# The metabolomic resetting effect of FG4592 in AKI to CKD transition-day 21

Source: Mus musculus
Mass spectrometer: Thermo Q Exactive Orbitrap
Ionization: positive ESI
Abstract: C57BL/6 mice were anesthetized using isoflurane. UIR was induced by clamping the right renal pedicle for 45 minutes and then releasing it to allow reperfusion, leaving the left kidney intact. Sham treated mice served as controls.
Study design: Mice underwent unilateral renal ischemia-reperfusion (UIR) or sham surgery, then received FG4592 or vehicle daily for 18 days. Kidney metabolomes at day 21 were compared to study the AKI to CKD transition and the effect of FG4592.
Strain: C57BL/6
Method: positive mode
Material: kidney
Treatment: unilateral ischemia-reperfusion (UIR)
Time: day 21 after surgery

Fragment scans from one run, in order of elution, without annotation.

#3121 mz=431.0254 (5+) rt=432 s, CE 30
1) 173.0920 <318>
2) 185.0927 <332>
3) 201.0860 <346>
4) 209.0916 <511>
5) 213.0868 <790>
6) 215.1387 <617>
7) 216.1345 <308>
8) 226.1181 <999>
9) 240.1337 <679>
10) 244.1289 <335>
11) 260.1962 <468>
12) 344.1259 <477>
13) 456.2076 <485>
14) 475.3223 <600>
15) 603.4160 <492>
16) 718.4482 <462>
17) 865.5106 <599>
18) 993.6020 <324>

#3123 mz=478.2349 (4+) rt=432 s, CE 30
1) 147.1121 <168>
2) 201.0865 <218>
3) 209.0913 <207>
4) 213.0871 <559>
5) 215.1388 <513>
6) 216.1347 <173>
7) 226.1185 <832>
8) 234.1456 <236>
9) 240.1342 <464>
10) 244.1294 <235>
11) 344.1301 <204>
12) 362.2386 <194>
13) 391.1975 <208>
14) 415.1654 <192>
15) 585.2509 <999>
16) 587.2545 <195>
17) 624.3311 <607>
18) 881.4663 <257>

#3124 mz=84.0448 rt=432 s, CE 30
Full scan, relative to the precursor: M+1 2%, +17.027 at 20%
1) 55.0550 <14>
2) 56.0502 <199>
3) 57.0341 <7>
4) 84.0448 <999>

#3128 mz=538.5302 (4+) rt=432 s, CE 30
1) 201.0867 <176>
2) 213.0865 <266>
3) 215.1389 <370>
4) 226.1183 <391>
5) 240.1336 <352>
6) 244.1287 <237>
7) 260.1966 <275>
8) 344.1274 <226>
9) 475.3250 <224>
10) 497.3076 <178>
11) 585.2504 <999>
12) 586.2535 <275>
13) 603.4185 <188>
14) 716.2904 <245>
15) 718.4377 <226>
16) 719.4072 <165>
17) 865.5139 <408>
18) 993.6140 <173>

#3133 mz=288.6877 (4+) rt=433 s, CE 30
1) 81.0702 <231>
2) 84.0813 <110>
3) 102.0916 <541>
4) 114.5653 <101>
5) 123.1169 <836>
6) 143.0939 <585>
7) 143.5956 <107>
8) 145.0494 <183>
9) 162.0761 <98>
10) 193.1384 <610>
11) 193.6402 <103>
12) 202.1073 <999>
13) 243.1459 <148>
14) 245.1492 <110>
15) 293.1900 <118>
16) 302.1949 <206>
17) 345.2371 <152>
18) 402.2115 <100>

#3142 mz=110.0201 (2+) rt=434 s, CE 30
1) 68.0501 <30>
2) 69.0705 <94>
3) 77.9991 <50>
4) 82.0655 <33>
5) 86.0067 <33>
6) 87.0044 <999>
7) 87.5061 <52>
8) 88.0045 <30>
9) 94.0121 <49>
10) 96.0096 <265>
11) 97.0098 <44>
12) 98.5123 <174>
13) 113.9638 <210>
14) 131.9742 <226>

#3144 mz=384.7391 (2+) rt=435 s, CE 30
1) 55.0550 <69>
2) 70.0658 <83>
3) 72.0813 <999>
4) 86.0968 <277>
5) 90.0554 <216>
6) 102.0917 <90>
7) 123.1168 <73>
8) 129.1024 <78>
9) 157.0970 <85>
10) 193.1381 <77>
11) 202.1072 <110>
12) 276.6842 <83>
13) 326.2186 <54>
14) 410.2505 <73>
15) 566.3373 <54>
16) 612.3840 <85>
17) 651.4315 <50>
18) 669.4048 <155>

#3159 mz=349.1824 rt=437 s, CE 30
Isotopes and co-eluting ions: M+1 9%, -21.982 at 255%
1) 70.0657 <52>
2) 72.0813 <66>
3) 86.0968 <34>
4) 108.0064 <30>
5) 136.0614 <63>
6) 150.9617 <26>
7) 155.0552 <28>
8) 181.1150 <35>
9) 235.0589 <34>
10) 328.2539 <32>
11) 349.1830 <999>

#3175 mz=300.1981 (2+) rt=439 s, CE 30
1) 57.0706 <155>
2) 81.0703 <87>
3) 85.0652 <166>
4) 123.1169 <348>
5) 143.0939 <999>
6) 143.5958 <139>
7) 159.0651 <128>
8) 165.1070 <160>
9) 184.1330 <125>
10) 193.1384 <513>
11) 193.6400 <121>
12) 202.1071 <253>
13) 216.1228 <339>
14) 227.1388 <80>
15) 245.1494 <212>
16) 250.1540 <374>
17) 250.6554 <113>
18) 459.2706 <93>

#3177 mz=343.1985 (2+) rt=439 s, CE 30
1) 70.0657 <71>
2) 72.0813 <161>
3) 86.0970 <44>
4) 89.0601 <94>
5) 116.0708 <206>
6) 123.1169 <292>
7) 133.0859 <170>
8) 145.0496 <231>
9) 162.0761 <73>
10) 202.1072 <986>
11) 203.1106 <87>
12) 243.1461 <515>
13) 243.6479 <88>
14) 297.0637 <193>
15) 301.1407 <999>
16) 302.1441 <414>
17) 402.2133 <54>
18) 470.6388 <42>

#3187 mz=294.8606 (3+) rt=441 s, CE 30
1) 81.0703 <255>
2) 85.0652 <189>
3) 114.5652 <130>
4) 123.1168 <790>
5) 143.0939 <937>
6) 143.5956 <169>
7) 159.0649 <149>
8) 162.0761 <175>
9) 184.1329 <205>
10) 190.1244 <201>
11) 202.1071 <999>
12) 216.1226 <420>
13) 230.1175 <183>
14) 245.1491 <159>
15) 248.1282 <166>
16) 250.1539 <532>
17) 250.6551 <120>
18) 302.1958 <459>

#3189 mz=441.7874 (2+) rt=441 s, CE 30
1) 81.0703 <127>
2) 84.0810 <103>
3) 123.1168 <484>
4) 184.1333 <219>
5) 184.1694 <123>
6) 202.1073 <461>
7) 216.1228 <999>
8) 217.1260 <120>
9) 234.1770 <313>
10) 250.1541 <125>
11) 284.6829 <535>
12) 285.1841 <233>
13) 334.7271 <448>
14) 335.2287 <177>
15) 391.7431 <157>
16) 441.7892 <122>
17) 485.2855 <191>
18) 585.3744 <262>

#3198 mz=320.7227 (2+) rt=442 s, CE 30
1) 70.0655 <236>
2) 72.0813 <783>
3) 84.0813 <41>
4) 86.0967 <283>
5) 88.6354 <38>
6) 92.6714 <185>
7) 92.6778 <73>
8) 129.1021 <175>
9) 143.1178 <999>
10) 144.1215 <48>
11) 147.1127 <169>
12) 171.1127 <186>
13) 199.1805 <56>
14) 226.1541 <159>
15) 244.1653 <959>
16) 245.1684 <62>
17) 357.2502 <71>
18) 470.3329 <51>

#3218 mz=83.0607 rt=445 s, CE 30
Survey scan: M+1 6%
1) 55.0550 <181>
2) 56.0502 <999>
3) 59.0499 <32>
4) 70.0657 <35>
5) 74.0607 <32>
6) 74.0971 <68>
7) 83.0608 <366>

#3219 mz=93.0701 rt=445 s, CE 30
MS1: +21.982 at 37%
1) 53.0394 <337>
2) 71.0296 <469>
3) 77.0392 <35>
4) 80.0349 <261>
5) 91.0546 <900>
6) 93.0702 <999>

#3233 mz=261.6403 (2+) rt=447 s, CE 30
1) 56.0502 <635>
2) 61.0114 <247>
3) 70.0657 <367>
4) 84.0813 <78>
5) 92.6739 <67>
6) 95.0857 <43>
7) 104.0531 <999>
8) 104.1072 <46>
9) 116.0533 <49>
10) 120.0806 <191>
11) 129.1022 <906>
12) 149.0235 <190>
13) 155.9743 <56>
14) 215.1197 <41>
15) 216.1227 <49>
16) 226.1554 <196>
17) 294.1813 <127>
18) 391.2304 <42>

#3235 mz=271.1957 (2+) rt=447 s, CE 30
1) 62.0608 <122>
2) 69.0707 <108>
3) 81.0703 <148>
4) 92.6751 <73>
5) 95.0859 <76>
6) 101.0596 <498>
7) 102.0915 <999>
8) 109.1011 <106>
9) 123.1171 <716>
10) 158.1174 <842>
11) 173.0960 <91>
12) 203.1026 <255>
13) 215.1053 <455>
14) 225.0835 <104>
15) 271.1956 <381>
16) 302.1958 <358>
17) 358.2210 <390>
18) 434.4231 <80>

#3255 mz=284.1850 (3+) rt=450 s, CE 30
1) 81.0704 <219>
2) 89.0600 <138>
3) 114.0548 <52>
4) 123.1168 <779>
5) 133.0859 <129>
6) 143.0939 <557>
7) 145.0494 <214>
8) 156.1019 <82>
9) 162.0760 <99>
10) 184.1335 <204>
11) 190.1244 <105>
12) 202.1072 <999>
13) 203.1106 <115>
14) 239.1477 <96>
15) 243.1468 <363>
16) 243.6482 <104>
17) 245.1511 <81>
18) 284.1856 <112>

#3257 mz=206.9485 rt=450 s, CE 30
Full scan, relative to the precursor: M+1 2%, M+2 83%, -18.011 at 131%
1) 57.0706 <138>
2) 58.0740 <66>
3) 84.9602 <96>
4) 102.9704 <30>
5) 109.9561 <42>
6) 120.0809 <77>
7) 143.9966 <42>
8) 145.9324 <999>
9) 149.0232 <143>
10) 150.0265 <289>
11) 151.0283 <46>

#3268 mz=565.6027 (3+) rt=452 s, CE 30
1) 129.1022 <999>
2) 130.0858 <132>
3) 130.1053 <90>
4) 147.1125 <104>
5) 185.0920 <89>
6) 213.0871 <249>
7) 226.1182 <293>
8) 240.1340 <236>
9) 244.1293 <110>
10) 262.1389 <194>
11) 344.1268 <145>
12) 409.2079 <254>
13) 519.2982 <89>
14) 537.3065 <168>
15) 585.2489 <323>
16) 586.2556 <121>
17) 666.3439 <198>
18) 779.4256 <98>

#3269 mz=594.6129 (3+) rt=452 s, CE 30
1) 129.1022 <999>
2) 185.0917 <57>
3) 213.0869 <255>
4) 215.1389 <64>
5) 226.1184 <266>
6) 234.1433 <57>
7) 240.1344 <144>
8) 244.1289 <169>
9) 344.1285 <57>
10) 391.1964 <54>
11) 415.1639 <70>
12) 519.2956 <55>
13) 544.2076 <63>
14) 585.2537 <190>
15) 624.3306 <52>
16) 648.3320 <58>
17) 716.3000 <54>
18) 1163.3048 <56>

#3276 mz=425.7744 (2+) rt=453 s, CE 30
1) 70.0659 <55>
2) 81.0703 <48>
3) 84.0816 <175>
4) 92.6735 <57>
5) 123.1167 <492>
6) 143.0945 <95>
7) 184.1336 <254>
8) 202.1071 <489>
9) 264.6681 <186>
10) 284.1865 <111>
11) 284.6829 <999>
12) 285.1846 <303>
13) 311.0668 <66>
14) 384.7350 <542>
15) 385.2375 <240>
16) 389.1735 <50>
17) 425.7753 <413>
18) 485.2880 <136>

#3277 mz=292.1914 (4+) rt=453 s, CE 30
1) 81.0703 <323>
2) 84.0811 <92>
3) 85.0655 <142>
4) 102.0915 <88>
5) 123.1169 <886>
6) 143.0939 <705>
7) 143.5954 <78>
8) 145.0491 <87>
9) 162.0759 <148>
10) 184.1332 <216>
11) 193.1384 <174>
12) 202.1073 <999>
13) 203.1098 <96>
14) 216.1227 <368>
15) 243.1456 <187>
16) 245.1483 <169>
17) 250.1542 <254>
18) 302.1967 <225>

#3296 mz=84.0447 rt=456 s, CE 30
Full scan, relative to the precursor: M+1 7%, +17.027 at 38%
1) 55.0550 <8>
2) 56.0502 <188>
3) 57.0342 <6>
4) 84.0448 <999>

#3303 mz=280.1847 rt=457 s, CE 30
1) 57.0706 <301>
2) 149.0232 <999>
3) 150.0265 <211>
4) 167.0337 <33>

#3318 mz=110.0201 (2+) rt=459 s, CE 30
1) 69.0704 <72>
2) 77.9990 <44>
3) 82.0656 <36>
4) 86.0068 <36>
5) 87.0044 <999>
6) 87.5059 <57>
7) 94.0122 <47>
8) 96.0096 <248>
9) 97.0098 <37>
10) 98.5123 <161>
11) 113.9638 <208>
12) 131.9741 <223>

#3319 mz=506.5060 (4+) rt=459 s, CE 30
1) 197.1281 <150>
2) 201.0872 <156>
3) 213.0869 <312>
4) 215.1388 <342>
5) 226.1193 <477>
6) 240.1339 <314>
7) 243.1319 <130>
8) 244.1289 <321>
9) 260.1966 <115>
10) 344.1285 <164>
11) 347.2288 <120>
12) 373.1786 <114>
13) 408.1268 <128>
14) 475.3310 <138>
15) 585.2532 <999>
16) 586.2535 <323>
17) 698.2796 <115>
18) 994.5553 <164>

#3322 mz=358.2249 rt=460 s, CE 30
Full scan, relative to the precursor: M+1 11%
1) 67.0750 <51>
2) 70.0660 <67>
3) 86.0970 <99>
4) 95.0166 <107>
5) 123.9085 <58>
6) 145.0677 <267>
7) 147.0470 <110>
8) 159.0903 <62>
9) 161.8074 <55>
10) 189.0941 <999>
11) 227.9355 <60>
12) 349.7849 <64>

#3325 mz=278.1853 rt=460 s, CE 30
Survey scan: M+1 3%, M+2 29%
1) 57.0706 <289>
2) 149.0232 <999>

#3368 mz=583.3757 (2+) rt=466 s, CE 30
1) 81.0704 <73>
2) 84.0812 <219>
3) 86.0967 <76>
4) 102.0916 <999>
5) 123.1168 <309>
6) 129.1023 <70>
7) 166.1588 <77>
8) 202.1074 <279>
9) 216.1228 <704>
10) 284.1850 <126>
11) 285.1831 <75>
12) 334.7272 <152>
13) 335.2287 <76>
14) 375.7661 <77>
15) 385.2684 <83>
16) 476.8160 <67>
17) 485.2885 <180>
18) 585.3721 <80>

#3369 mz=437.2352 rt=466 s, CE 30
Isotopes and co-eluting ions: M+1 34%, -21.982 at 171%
1) 70.0656 <17>
2) 84.0810 <7>
3) 116.0708 <6>
4) 149.0230 <29>
5) 437.2353 <999>

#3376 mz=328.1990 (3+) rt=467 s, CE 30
1) 81.0702 <207>
2) 114.5652 <113>
3) 123.1168 <694>
4) 143.0940 <999>
5) 143.5957 <102>
6) 156.1020 <92>
7) 159.0643 <105>
8) 184.1335 <135>
9) 190.1244 <239>
10) 190.4586 <115>
11) 202.1073 <815>
12) 203.1105 <85>
13) 216.1226 <294>
14) 227.1390 <108>
15) 243.1459 <94>
16) 245.1492 <215>
17) 250.1544 <137>
18) 416.2253 <132>

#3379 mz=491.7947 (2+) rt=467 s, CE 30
1) 70.0657 <280>
2) 81.0704 <103>
3) 84.0811 <224>
4) 86.0969 <206>
5) 92.6739 <163>
6) 123.1167 <771>
7) 129.1016 <87>
8) 159.0645 <75>
9) 202.1072 <999>
10) 216.1228 <908>
11) 284.1850 <374>
12) 284.6830 <725>
13) 285.1829 <274>
14) 291.1915 <122>
15) 297.6909 <106>
16) 384.7364 <94>
17) 391.7427 <199>
18) 485.2870 <297>

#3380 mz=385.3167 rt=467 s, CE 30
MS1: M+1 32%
1) 70.0658 <144>
2) 70.9527 <61>
3) 102.0922 <76>
4) 209.1637 <81>
5) 227.1752 <92>
6) 322.2483 <653>
7) 340.2587 <999>

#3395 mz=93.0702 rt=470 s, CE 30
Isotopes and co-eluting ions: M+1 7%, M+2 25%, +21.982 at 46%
1) 53.0394 <293>
2) 71.0296 <458>
3) 77.0389 <38>
4) 80.0348 <230>
5) 91.0546 <812>
6) 93.0702 <999>

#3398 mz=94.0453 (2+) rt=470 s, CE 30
1) 53.0394 <273>
2) 59.5218 <105>
3) 67.0547 <82>
4) 68.5269 <85>
5) 71.0296 <999>
6) 71.5300 <121>
7) 72.0284 <66>
8) 78.0373 <69>
9) 80.0348 <464>
10) 80.5355 <77>
11) 81.0337 <61>
12) 82.5374 <213>
13) 91.0545 <541>
14) 91.5425 <53>
15) 92.0580 <99>
16) 96.0529 <53>
17) 105.0449 <115>
18) 118.0348 <48>

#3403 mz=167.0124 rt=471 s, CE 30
1) 84.9602 <320>
2) 102.9705 <95>
3) 120.0809 <999>
4) 120.9808 <48>
5) 121.0842 <142>
6) 125.9643 <36>
7) 126.0548 <31>
8) 131.0491 <35>
9) 142.9670 <39>
10) 143.9968 <37>
11) 149.0233 <340>

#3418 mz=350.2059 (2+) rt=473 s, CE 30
1) 81.0704 <65>
2) 92.6758 <35>
3) 115.0390 <35>
4) 123.1169 <299>
5) 140.1436 <36>
6) 143.0940 <999>
7) 143.5957 <160>
8) 156.1018 <90>
9) 159.0652 <95>
10) 184.1329 <104>
11) 202.1073 <300>
12) 216.1229 <254>
13) 245.1493 <64>
14) 250.1541 <344>
15) 250.6557 <102>
16) 324.2178 <53>
17) 341.2438 <42>
18) 459.2707 <45>

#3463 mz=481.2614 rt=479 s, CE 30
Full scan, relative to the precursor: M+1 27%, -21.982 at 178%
1) 70.0657 <15>
2) 86.0968 <14>
3) 98.0752 <7>
4) 129.1023 <8>
5) 232.1470 <6>
6) 409.9551 <7>
7) 481.2617 <999>

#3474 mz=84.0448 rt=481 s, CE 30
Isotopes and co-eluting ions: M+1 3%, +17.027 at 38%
1) 55.0550 <10>
2) 56.0502 <169>
3) 57.0342 <7>
4) 84.0448 <999>

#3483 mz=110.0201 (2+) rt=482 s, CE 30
1) 69.0705 <69>
2) 77.9990 <37>
3) 82.0656 <31>
4) 87.0044 <999>
5) 87.5061 <52>
6) 94.0122 <41>
7) 96.0096 <252>
8) 97.0097 <33>
9) 98.5123 <162>
10) 113.9637 <209>
11) 131.9742 <222>

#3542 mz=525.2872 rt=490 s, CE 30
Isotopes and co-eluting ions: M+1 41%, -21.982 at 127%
1) 70.0656 <19>
2) 72.0812 <5>
3) 86.0968 <8>
4) 120.0807 <19>
5) 525.2880 <999>

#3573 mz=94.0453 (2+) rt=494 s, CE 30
1) 53.0393 <189>
2) 59.5217 <95>
3) 67.0549 <71>
4) 68.5269 <102>
5) 71.0296 <999>
6) 71.5302 <112>
7) 72.0284 <45>
8) 78.0374 <50>
9) 80.0348 <540>
10) 80.5354 <84>
11) 81.0335 <48>
12) 82.5375 <287>
13) 91.0545 <472>
14) 91.5427 <51>
15) 92.0580 <45>
16) 96.0527 <71>
17) 100.0247 <54>
18) 105.0451 <127>

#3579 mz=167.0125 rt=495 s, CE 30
1) 84.9602 <357>
2) 102.9705 <98>
3) 120.0809 <999>
4) 120.9809 <60>
5) 121.0842 <150>
6) 125.9643 <34>
7) 126.0548 <32>
8) 127.0390 <32>
9) 142.9669 <49>
10) 143.9967 <50>
11) 149.0232 <304>

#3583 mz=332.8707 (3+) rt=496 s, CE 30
1) 81.0703 <253>
2) 84.0811 <97>
3) 99.0442 <96>
4) 115.0392 <107>
5) 123.1168 <779>
6) 143.0939 <251>
7) 145.0492 <101>
8) 159.0650 <277>
9) 176.0916 <92>
10) 184.1328 <160>
11) 202.1071 <893>
12) 216.1227 <999>
13) 217.1264 <102>
14) 250.1538 <522>
15) 250.6559 <152>
16) 324.2162 <91>
17) 416.2274 <220>
18) 459.2684 <131>

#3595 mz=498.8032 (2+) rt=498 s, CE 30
1) 81.0704 <84>
2) 84.0809 <80>
3) 123.1168 <374>
4) 159.0653 <136>
5) 184.1330 <96>
6) 202.1073 <293>
7) 216.1227 <999>
8) 217.1256 <82>
9) 284.1849 <115>
10) 284.6829 <322>
11) 285.1836 <138>
12) 291.1931 <88>
13) 391.7423 <165>
14) 435.3327 <234>
15) 436.3358 <75>
16) 453.3429 <413>
17) 454.3462 <110>
18) 485.2854 <165>

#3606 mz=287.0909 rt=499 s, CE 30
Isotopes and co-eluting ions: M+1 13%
1) 131.0494 <91>
2) 134.0600 <344>
3) 135.0637 <30>
4) 153.0405 <244>
5) 183.0287 <999>
6) 287.0908 <520>

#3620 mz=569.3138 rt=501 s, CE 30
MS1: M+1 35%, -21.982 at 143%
1) 70.0659 <19>
2) 72.0813 <6>
3) 84.0811 <5>
4) 86.0968 <10>
5) 129.1017 <6>
6) 193.2192 <6>
7) 405.3723 <7>
8) 537.8434 <5>
9) 569.3140 <999>

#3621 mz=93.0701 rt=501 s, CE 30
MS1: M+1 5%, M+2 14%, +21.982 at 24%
1) 53.0394 <347>
2) 71.0297 <621>
3) 78.0374 <45>
4) 80.0349 <344>
5) 91.0546 <909>
6) 93.0702 <999>

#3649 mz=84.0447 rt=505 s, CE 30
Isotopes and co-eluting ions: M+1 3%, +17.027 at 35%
1) 55.0549 <7>
2) 56.0502 <189>
3) 57.0342 <6>
4) 59.0498 <6>
5) 84.0448 <999>

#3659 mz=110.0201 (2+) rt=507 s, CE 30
1) 69.0704 <67>
2) 77.9991 <56>
3) 87.0044 <999>
4) 87.5061 <51>
5) 94.0121 <45>
6) 96.0096 <245>
7) 98.5123 <145>
8) 113.9638 <193>
9) 131.9742 <190>

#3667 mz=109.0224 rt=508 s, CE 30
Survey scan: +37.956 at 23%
1) 67.0549 <32>
2) 77.9992 <39>
3) 86.0068 <103>
4) 87.0044 <999>
5) 94.0122 <58>
6) 96.0096 <275>

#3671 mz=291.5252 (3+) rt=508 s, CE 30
1) 81.0702 <301>
2) 84.0813 <126>
3) 102.0916 <899>
4) 105.0336 <54>
5) 123.1168 <999>
6) 124.1203 <121>
7) 145.0493 <52>
8) 149.0597 <488>
9) 184.1326 <290>
10) 193.1385 <389>
11) 202.1068 <378>
12) 206.1173 <567>
13) 245.1519 <293>
14) 293.1918 <70>
15) 302.1950 <409>
16) 303.1999 <67>
17) 324.2174 <58>
18) 406.2227 <53>

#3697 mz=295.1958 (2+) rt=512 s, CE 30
1) 57.0706 <198>
2) 85.0652 <341>
3) 89.0601 <412>
4) 92.6766 <116>
5) 95.0863 <150>
6) 105.0337 <104>
7) 123.1169 <362>
8) 149.0601 <999>
9) 184.1332 <525>
10) 184.6348 <102>
11) 202.1072 <526>
12) 206.1170 <639>
13) 207.1220 <109>
14) 245.1516 <723>
15) 245.6533 <182>
16) 416.9042 <118>
17) 441.3338 <132>
18) 449.2643 <210>

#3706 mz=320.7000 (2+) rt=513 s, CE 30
1) 81.0704 <559>
2) 84.0814 <133>
3) 102.0918 <103>
4) 114.5648 <75>
5) 115.0390 <68>
6) 123.1169 <999>
7) 143.0943 <618>
8) 143.5957 <82>
9) 145.0494 <124>
10) 156.1016 <89>
11) 184.1326 <131>
12) 190.1244 <73>
13) 202.1072 <911>
14) 216.1233 <506>
15) 227.1404 <92>
16) 245.1493 <86>
17) 250.1539 <224>
18) 284.6810 <68>

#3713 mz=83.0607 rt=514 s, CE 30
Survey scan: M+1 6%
1) 55.0550 <203>
2) 56.0502 <999>
3) 59.0498 <36>
4) 74.0970 <44>
5) 83.0608 <403>

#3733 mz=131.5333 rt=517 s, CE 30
1) 85.0481 <49>
2) 86.0968 <999>
3) 87.0044 <129>
4) 88.0045 <53>
5) 96.0096 <34>
6) 97.0098 <83>

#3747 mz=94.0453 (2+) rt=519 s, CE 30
1) 53.0394 <191>
2) 59.5218 <79>
3) 67.0547 <66>
4) 68.5269 <129>
5) 71.0296 <999>
6) 71.5302 <125>
7) 72.0284 <47>
8) 80.0348 <542>
9) 80.5354 <82>
10) 82.5375 <279>
11) 83.0386 <58>
12) 89.0399 <43>
13) 91.0546 <427>
14) 91.5427 <82>
15) 92.0579 <57>
16) 100.0246 <45>
17) 105.0448 <97>
18) 118.0349 <45>

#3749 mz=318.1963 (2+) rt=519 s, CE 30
1) 60.0814 <82>
2) 73.0288 <192>
3) 80.0549 <249>
4) 81.0703 <124>
5) 82.0737 <50>
6) 85.0288 <35>
7) 87.0443 <86>
8) 89.0601 <999>
9) 92.6755 <41>
10) 99.0807 <865>
11) 100.0840 <429>
12) 102.0678 <230>
13) 107.0705 <50>
14) 133.0858 <427>
15) 173.1172 <42>
16) 174.1202 <76>
17) 177.1115 <35>
18) 258.1414 <114>

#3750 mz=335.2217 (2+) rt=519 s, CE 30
1) 73.0290 <53>
2) 80.0548 <160>
3) 87.0446 <58>
4) 89.0601 <999>
5) 101.3607 <34>
6) 102.0679 <169>
7) 107.0712 <35>
8) 123.1165 <53>
9) 124.0803 <61>
10) 133.0858 <753>
11) 137.5318 <32>
12) 146.0943 <52>
13) 177.1121 <211>
14) 217.3947 <35>
15) 220.4733 <35>
16) 233.7857 <33>
17) 255.1091 <49>
18) 285.3940 <38>
